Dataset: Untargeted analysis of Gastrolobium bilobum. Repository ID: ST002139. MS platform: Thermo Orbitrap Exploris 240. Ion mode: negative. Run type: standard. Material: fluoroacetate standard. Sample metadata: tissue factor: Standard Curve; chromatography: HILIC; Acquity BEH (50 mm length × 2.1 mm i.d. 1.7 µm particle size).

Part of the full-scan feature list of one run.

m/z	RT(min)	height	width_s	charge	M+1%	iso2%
203.088	0.02	2.6e4	1	-	-	-
231.899	0.02	2.7e4	2	-	-	-
297.889	0.03	2.9e4	3	-	-	-
342.834	0.03	2.5e4	1	-	-	-
187.098	0.04	3.0e4	5	-	-	-
135.043	0.04	2.7e4	2	-	-	-
161.046	0.04	2.6e4	2	-	-	-
227.054	0.04	4.9e4	2	-	-	-
379.156	0.05	2.7e4	1	-	-	-
288.914	0.05	2.8e4	4	-	-	-
174.887	0.05	3.3e4	5	-	-	-
247.892	0.05	3.2e4	5	-	-	-
202.929	0.05	2.5e4	2	-	-	-
184.916	0.06	3.7e4	3	-	-	-
304.086	0.06	4.6e4	5	-	-	-
159.919	0.06	2.7e4	5	-	-	-
227.907	0.06	3.7e4	5	-	-	-
217.854	0.06	2.8e4	3	-	-	-
165.894	0.06	2.6e4	1	-	-	-
231.885	0.06	2.5e4	2	-	-	-
334.892	0.07	3.5e4	2	-	-	-
197.890	0.07	2.8e4	2	-	-	-
249.942	0.07	2.6e4	1	-	-	-
160.038	0.07	3.0e4	1	-	-	-
147.019	0.07	2.5e4	2	-	-	-
82.029	0.08	3.1e4	3	-	-	-
265.972	0.08	3.5e4	5	-	-	-
157.863	0.08	3.3e4	3	-	-	-
282.941	0.08	2.4e4	1	-	-	-
174.926	0.09	2.6e4	2	-	-	-
317.910	0.09	2.6e4	2	-	-	-
333.899	0.09	3.2e4	4	-	-	-
184.916	0.09	2.4e4	3	-	-	-
325.844	0.10	3.1e4	7	-	-	-
387.021	0.10	2.7e4	5	-	-	-
119.908	0.10	2.7e4	1	-	-	-
140.986	0.10	2.5e4	5	-	-	-
206.922	0.10	2.4e4	1	-	-	-
202.929	0.11	3.2e4	2	-	-	-
148.970	0.11	2.6e4	1	-	-	-
